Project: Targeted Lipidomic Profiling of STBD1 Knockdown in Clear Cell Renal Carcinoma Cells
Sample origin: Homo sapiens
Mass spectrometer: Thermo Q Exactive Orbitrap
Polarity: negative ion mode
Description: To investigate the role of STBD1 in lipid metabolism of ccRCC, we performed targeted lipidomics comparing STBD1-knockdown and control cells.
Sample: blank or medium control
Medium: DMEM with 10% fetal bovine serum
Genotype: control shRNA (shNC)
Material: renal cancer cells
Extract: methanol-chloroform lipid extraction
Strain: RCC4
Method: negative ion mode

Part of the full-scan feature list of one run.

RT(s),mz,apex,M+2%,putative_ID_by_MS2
434,748.5137,2.2e5,13,
437,716.5323,2.2e5,-,
437,909.5502,1.5e5,16,PI 40:6; C49H83O13P [M-H]-
439,721.5507,1.1e5,10,SM 32:0;O2; C37H77N2O6P [M+HCOO]-
444,859.5349,1.6e5,-,PI 36:3; C45H81O13P [M-H]-
448,742.5480,1.6e5,-,C41H76NO10-
450,883.5348,3.4e5,-,
450,733.5508,1.9e5,-,SM 33:1;O2; C38H77N2O6P [M+HCOO]-
451,828.5631,1.9e6,14,
451,896.5502,2.7e5,16,
451,964.5373,1.2e5,-,
451,827.5567,1.1e5,-,
460,747.5184,3.6e5,15,PG 34:1; C40H77O10P [M-H]-
460,824.5457,2.1e5,-,
461,885.5501,3.0e5,22,PI 38:4; C47H83O13P [M-H]-
466,753.5418,7.1e5,11,
468,773.5340,8.5e5,14,PG 36:2; C42H79O10P [M-H]-
469,1068.6685,7.1e5,30,C53H98NO20-
469,1136.6562,2.0e5,-,
469,800.5454,1.5e5,-,PC 34:3; C42H78NO8P [M+HCOO]-
469,841.5208,1.3e5,62,
471,737.5917,6.6e5,13,
471,727.5627,4.6e5,33,
471,1058.6399,1.9e5,-,
471,851.5664,1.8e5,-,
473,1012.4961,2.4e5,-,
473,866.4919,1.8e5,46,
473,1080.4826,1.4e5,-,
473,754.5809,1.3e5,-,
474,740.5464,1.4e7,11,
474,808.5341,2.1e6,11,
474,739.5404,9.0e5,-,
474,876.5211,8.6e5,14,
474,944.5084,4.1e5,15,
474,798.5045,2.6e5,45,
474,730.5469,2.2e5,-,
474,870.5046,1.7e5,-,
474,736.4925,1.6e5,-,C41H72NO8P [M-H]-
474,934.4796,1.5e5,25,
474,840.4698,1.5e5,-,
474,1482.0982,1.5e5,-,
474,938.4912,1.4e5,-,
474,839.4637,1.3e5,-,
474,807.5281,1.3e5,-,
474,1504.0800,1.3e5,-,
474,720.5183,1.1e5,-,
476,762.5717,1.2e5,-,
478,909.5497,1.0e6,20,
478,915.5988,1.3e5,-,
481,762.5068,3.8e5,-,
484,971.5098,1.1e5,-,
486,906.6159,1.9e6,17,C47H88NO15-
486,883.5406,6.0e5,-,
486,974.6029,5.4e5,16,
486,951.5277,3.5e5,-,
486,860.6094,2.2e5,-,
486,1019.5143,1.8e5,-,
486,873.5115,1.2e5,68,
487,747.5659,5.7e6,12,
487,835.5343,2.5e6,13,PI 34:1; C43H81O13P [M-H]-
487,815.5534,1.4e6,11,
487,896.5868,3.5e5,44,
487,850.5609,2.9e5,-,PC 38:6; C46H80NO8P [M+HCOO]-
487,903.5217,2.7e5,-,
487,687.5437,2.6e5,-,
487,805.5254,1.9e5,-,
487,311.2017,1.5e5,-,
489,293.1759,7.5e5,-,C17H25O4-
489,737.5373,7.1e5,-,
489,473.2826,3.7e5,-,
489,265.1479,2.6e5,-,
489,236.1050,1.6e5,-,
489,530.2698,1.3e5,-,
489,799.5471,1.3e5,-,
490,834.5296,4.5e5,-,
490,876.5755,2.1e5,-,PC 40:7; C48H82NO8P [M+HCOO]-
490,206.9722,1.4e5,-,
490,856.5108,1.2e5,-,
492,861.5497,3.3e6,14,
492,772.6090,3.9e5,37,
492,760.5579,2.6e5,-,
492,929.5363,2.6e5,-,
492,818.5172,2.6e5,-,
492,997.5241,1.4e5,-,
494,885.5497,8.3e6,14,
494,750.5291,1.8e6,12,PC 30:0; C38H76NO8P [M+HCOO]-
494,850.6252,1.5e6,14,
494,953.5367,7.4e5,14,
494,722.6159,3.1e5,12,
494,1021.5241,2.6e5,-,
494,986.6000,2.5e5,-,
494,631.3346,1.7e5,-,
494,886.5079,1.5e5,-,
495,782.6379,8.7e6,13,
495,585.3289,1.7e6,16,
495,911.5651,1.1e6,18,PI 40:5; C49H85O13P [M-H]-
495,918.6130,5.7e5,14,
495,781.6316,4.1e5,-,
495,840.5965,1.5e5,-,
495,730.2509,1.5e5,-,
495,621.3055,1.4e5,53,
497,561.5229,1.1e6,-,
497,551.4943,4.4e5,-,
497,578.5131,1.5e5,-,
497,1070.6852,1.4e5,-,
497,773.5813,1.2e5,-,
499,256.9550,1.1e5,-,
500,554.4788,8.9e5,8,
500,544.4503,5.0e5,29,
502,776.5448,4.2e6,12,
502,844.5322,6.5e5,15,
502,912.5199,3.6e5,12,
502,980.5069,1.7e5,-,
502,810.5655,1.6e5,-,
502,766.5156,1.3e5,48,
503,760.5134,6.5e5,59,PS 34:1; C40H76NO10P [M-H]-
505,826.5605,5.8e5,-,
505,894.5472,1.2e5,-,
507,720.4973,2.3e6,13,C41H71NO7P-
507,788.4849,3.3e5,-,C42H72NNaO9P-
507,856.4721,1.7e5,-,
507,815.5058,1.1e5,-,
508,747.5183,9.6e5,9,
508,786.5293,6.3e5,95,PS 36:2; C42H78NO10P [M-H]-
508,810.5286,2.2e5,-,
510,734.5343,4.1e6,35,
510,580.4948,1.6e6,5,
510,761.5529,1.1e6,13,
510,858.5406,9.6e5,-,
510,852.5761,6.7e5,13,PC 38:5; C46H82NO8P [M+HCOO]-
510,570.4658,6.2e5,36,
510,597.4851,3.3e5,-,
510,836.5435,3.0e5,15,PS 40:5; C46H80NO10P [M-H]-
510,880.5384,2.6e5,-,
510,316.9479,2.2e5,-,
510,778.4838,1.8e5,-,
510,694.4720,1.7e5,-,
510,780.4822,1.5e5,-,
510,648.4823,1.5e5,-,
510,920.5634,1.2e5,-,
511,744.5632,1.4e7,12,C41H78NO10-
511,812.5509,1.8e6,16,
511,698.5574,7.0e5,-,
511,746.5150,5.2e5,-,
511,908.6316,4.6e5,15,C47H90NO15-
511,783.5719,2.2e5,-,
511,384.9353,1.4e5,-,
513,749.5812,3.1e6,12,SM 34:0;O2; C39H81N2O6P [M+HCOO]-
513,817.5689,5.5e5,-,
513,878.5916,1.6e5,22,PC 40:6; C48H84NO8P [M+HCOO]-
513,689.5601,1.3e5,-,
515,773.5342,2.2e5,-,PG 36:2; C42H79O10P [M-H]-
515,953.5433,1.3e5,-,
516,802.5604,2.3e6,14,PC 34:2; C42H80NO8P [M+HCOO]-
516,870.5476,4.1e5,14,
516,938.5356,2.2e5,16,
518,688.4922,3.4e5,8,
518,722.5127,3.1e5,11,C41H74NO7P [M-H]-
520,887.5658,2.2e6,17,
520,955.5542,2.8e5,22,
520,849.5498,2.1e5,15,PI 35:1; C44H83O13P [M-H]-
520,1023.5429,1.4e5,-,
521,738.5082,4.2e5,11,PE 36:4; C41H74NO8P [M-H]-
523,896.5637,2.2e5,18,
523,875.5656,1.1e5,-,PI 37:2; C46H85O13P [M-H]-
524,828.5764,1.2e6,16,
524,714.5080,7.5e5,12,PE 34:2; C39H74NO8P [M-H]-
524,775.5500,3.0e5,-,
524,782.4957,1.6e5,-,
524,546.4659,1.3e5,-,
526,764.5217,1.3e6,12,
526,556.4947,2.1e5,-,
526,832.5098,1.5e5,-,
528,836.5808,2.5e5,-,
528,790.5360,1.9e5,-,
528,853.5801,1.6e5,-,
529,1173.7610,8.3e5,-,
529,855.5619,3.0e5,-,
531,933.5789,1.0e6,-,
531,787.5750,5.6e5,38,
531,1618.1966,2.9e5,45,
531,927.5619,1.9e5,-,
531,935.5856,1.3e5,-,
533,797.6043,3.5e7,12,
533,865.5915,3.0e6,14,
533,796.5981,2.4e6,-,
533,1175.7752,1.2e6,28,C73H107O12-
533,1550.2081,6.0e5,40,
533,737.5828,5.8e5,21,
533,799.2403,2.7e5,-,
533,1178.1906,2.1e5,-,
533,574.9246,2.1e5,-,
533,1686.1835,1.5e5,-,
533,221.1542,1.4e5,-,
533,814.5960,1.4e5,-,
533,269.2123,1.3e5,-,
534,575.5385,1.0e8,7,
534,565.5096,8.6e6,28,
534,574.5323,6.3e6,-,
534,746.5128,3.4e6,15,
